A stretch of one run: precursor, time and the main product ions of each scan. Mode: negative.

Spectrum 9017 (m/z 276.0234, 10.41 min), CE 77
122.9517|0.399
168.9931|1.000
171.0089|0.915
197.9625|0.395

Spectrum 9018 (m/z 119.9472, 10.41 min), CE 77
58.8412|0.068
61.9884|1.000
90.3942|0.081

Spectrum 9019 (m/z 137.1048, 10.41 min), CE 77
43.0526|0.119
94.9812|0.204
124.0803|0.108
137.1050|1.000

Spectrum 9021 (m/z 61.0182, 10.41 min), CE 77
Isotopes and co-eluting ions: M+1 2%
61.0182|1.000

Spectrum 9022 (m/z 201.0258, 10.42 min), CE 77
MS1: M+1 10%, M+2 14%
59.0140|1.000
157.0362|0.065
201.0276|0.043

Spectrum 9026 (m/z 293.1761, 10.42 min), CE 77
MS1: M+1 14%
68.0422|0.089
109.0445|0.081
128.9492|0.092
220.1480|0.446
221.1553|1.000
236.1062|0.540
274.8781|0.082

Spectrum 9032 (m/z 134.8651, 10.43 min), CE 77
48.9697|0.029
76.0620|0.028
99.9262|0.053
134.8656|1.000

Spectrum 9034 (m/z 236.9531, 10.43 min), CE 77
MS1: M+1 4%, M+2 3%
59.0140|0.250
81.9013|0.129
84.8715|0.135
99.9262|0.403
116.9293|1.000

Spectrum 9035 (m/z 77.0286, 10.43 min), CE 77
45.3561|0.197
52.8763|0.150
60.0197|0.162
71.1675|0.199
77.0286|1.000

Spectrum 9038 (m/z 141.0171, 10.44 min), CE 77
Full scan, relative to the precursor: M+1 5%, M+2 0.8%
59.0140|1.000

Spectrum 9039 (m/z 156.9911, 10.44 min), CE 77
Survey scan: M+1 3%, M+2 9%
48.9478|0.054
50.8344|0.058
59.0139|1.000
67.8119|0.063
70.7063|0.052
91.5866|0.057
95.1618|0.056
112.9224|0.060

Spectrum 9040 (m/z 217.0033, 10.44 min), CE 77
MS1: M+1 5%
59.0139|1.000
89.3022|0.056
174.9931|0.298
204.3267|0.044
217.0038|0.094

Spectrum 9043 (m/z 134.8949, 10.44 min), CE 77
64.8969|0.076
99.9259|0.177
134.8947|1.000

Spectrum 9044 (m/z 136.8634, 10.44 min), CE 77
43.0540|0.084
52.9286|0.081
94.9805|0.099
136.8631|1.000

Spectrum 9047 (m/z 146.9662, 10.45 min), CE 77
61.9885|1.000

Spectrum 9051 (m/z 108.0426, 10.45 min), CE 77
41.6531|0.091
43.7537|0.089
66.4560|0.113
77.0286|1.000
84.0091|0.082
108.0425|0.531

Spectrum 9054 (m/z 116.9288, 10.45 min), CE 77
49.8919|0.051
73.0298|0.058
74.5178|0.046
81.2751|0.046
99.9259|0.320
116.9288|1.000

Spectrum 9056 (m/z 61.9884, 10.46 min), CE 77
45.9936|0.069
61.9885|1.000

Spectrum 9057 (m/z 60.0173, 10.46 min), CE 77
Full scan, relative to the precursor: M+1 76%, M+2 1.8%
60.0173|1.000

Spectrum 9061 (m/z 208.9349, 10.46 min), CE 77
77.0792|0.861
94.9329|0.744
117.1423|0.875
132.8841|0.797
190.9333|1.000

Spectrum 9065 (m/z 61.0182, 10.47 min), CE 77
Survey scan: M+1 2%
61.0182|1.000

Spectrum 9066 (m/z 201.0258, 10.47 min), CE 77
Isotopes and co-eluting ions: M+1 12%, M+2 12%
59.0139|1.000
157.0360|0.072
201.0255|0.048

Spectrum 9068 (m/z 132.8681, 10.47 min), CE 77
40.3475|0.026
44.4943|0.027
45.8244|0.027
50.5691|0.029
70.9612|0.034
132.8681|1.000

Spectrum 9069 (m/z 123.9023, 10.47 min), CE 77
48.0493|0.070
62.5261|0.058
75.1179|0.052
94.0304|0.109
104.7901|0.057
105.2276|0.056
107.3564|0.061
123.9023|1.000

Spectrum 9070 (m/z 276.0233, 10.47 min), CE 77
67.9586|0.479
69.9417|0.472
164.0279|0.476
168.9934|1.000
171.0096|0.809
229.0151|0.570

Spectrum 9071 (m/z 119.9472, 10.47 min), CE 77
43.9463|0.094
45.9937|0.119
61.9885|1.000
69.0022|0.081

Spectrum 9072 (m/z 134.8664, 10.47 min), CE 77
58.5606|0.030
62.1587|0.027
99.9261|0.069
116.2943|0.031
129.2937|0.027
134.8658|1.000

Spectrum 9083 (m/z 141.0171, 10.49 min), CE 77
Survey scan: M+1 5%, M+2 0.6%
59.0140|1.000

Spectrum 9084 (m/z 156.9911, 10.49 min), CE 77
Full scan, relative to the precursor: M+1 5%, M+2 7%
40.5763|0.052
44.2124|0.053
46.0857|0.061
46.4717|0.065
55.3946|0.058
59.0140|1.000
66.5232|0.063
74.4506|0.067

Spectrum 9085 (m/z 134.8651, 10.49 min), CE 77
41.5403|0.027
71.3710|0.024
88.2790|0.026
99.9262|0.056
120.3027|0.027
134.8657|1.000

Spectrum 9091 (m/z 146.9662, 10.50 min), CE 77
45.9935|0.037
61.9885|1.000

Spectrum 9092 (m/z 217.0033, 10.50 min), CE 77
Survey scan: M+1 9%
59.0140|1.000
64.1733|0.046
168.6387|0.045
174.9927|0.239
217.0041|0.069

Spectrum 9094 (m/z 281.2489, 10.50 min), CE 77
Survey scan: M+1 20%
101.2659|0.088
281.2489|1.000

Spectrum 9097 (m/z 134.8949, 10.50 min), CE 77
49.6294|0.041
99.9261|0.162
134.8949|1.000

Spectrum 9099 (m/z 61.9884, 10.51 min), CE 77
45.9935|0.065
61.9885|1.000

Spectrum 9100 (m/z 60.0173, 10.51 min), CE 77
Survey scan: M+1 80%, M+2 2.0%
60.0173|1.000

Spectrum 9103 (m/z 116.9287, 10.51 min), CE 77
96.0453|0.027
99.9261|0.351
116.9288|1.000

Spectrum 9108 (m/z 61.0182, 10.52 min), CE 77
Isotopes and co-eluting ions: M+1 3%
61.0182|1.000

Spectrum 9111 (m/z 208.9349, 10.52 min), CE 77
67.0310|0.956
67.9064|0.975
88.6185|1.000

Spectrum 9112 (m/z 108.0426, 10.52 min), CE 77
40.6575|0.179
41.1396|0.147
41.4700|0.150
61.4310|0.160
77.0287|1.000
82.3122|0.186
108.0429|0.393

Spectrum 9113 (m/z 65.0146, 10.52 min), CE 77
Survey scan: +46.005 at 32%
56.7291|0.069
65.0147|1.000

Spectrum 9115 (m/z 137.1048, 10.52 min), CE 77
75.9864|0.132
94.9811|0.310
99.9266|0.159
137.1047|1.000

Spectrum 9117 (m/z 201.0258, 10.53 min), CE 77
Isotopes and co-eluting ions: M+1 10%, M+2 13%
59.0139|1.000
157.0360|0.048
201.0260|0.083

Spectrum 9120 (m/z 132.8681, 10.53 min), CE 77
42.7571|0.032
55.6367|0.034
84.3419|0.031
89.6096|0.038
132.8681|1.000

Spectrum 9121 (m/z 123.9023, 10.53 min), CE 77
42.9338|0.050
62.0677|0.057
100.1371|0.053
123.9023|1.000

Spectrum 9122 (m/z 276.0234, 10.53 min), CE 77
59.9723|0.460
71.0910|0.423
142.0958|0.434
165.9893|0.423
168.9940|1.000
171.0094|0.945
185.0261|0.607
229.0147|0.630

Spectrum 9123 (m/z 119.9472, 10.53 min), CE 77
40.0124|0.102
61.9885|1.000
62.1207|0.099
77.9695|0.101
81.7646|0.099
91.5299|0.085
99.5483|0.103

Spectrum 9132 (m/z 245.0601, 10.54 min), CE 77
50.9936|0.296
57.5077|0.271
61.9886|0.427
68.5497|0.269
94.2844|0.269
160.0824|1.000
168.7169|0.287

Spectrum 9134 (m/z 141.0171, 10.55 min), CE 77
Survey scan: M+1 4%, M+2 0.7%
59.0139|1.000

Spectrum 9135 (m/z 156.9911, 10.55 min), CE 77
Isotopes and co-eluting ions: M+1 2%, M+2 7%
59.0139|1.000
61.9614|0.054
101.1461|0.058
128.7975|0.057

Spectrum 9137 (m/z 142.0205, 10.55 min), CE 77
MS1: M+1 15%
41.9985|0.099
57.9563|0.089
59.0139|1.000
60.0173|0.976

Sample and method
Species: Escherichia coli
Mass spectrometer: Thermo Orbitrap Exploris 240
Preparation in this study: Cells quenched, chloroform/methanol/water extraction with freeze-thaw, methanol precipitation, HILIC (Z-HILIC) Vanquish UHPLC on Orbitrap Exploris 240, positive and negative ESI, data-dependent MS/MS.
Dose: 4x MIC
Strain: clinical isolate
Material: bacterial cell pellet
Time: 2 h
Dataset: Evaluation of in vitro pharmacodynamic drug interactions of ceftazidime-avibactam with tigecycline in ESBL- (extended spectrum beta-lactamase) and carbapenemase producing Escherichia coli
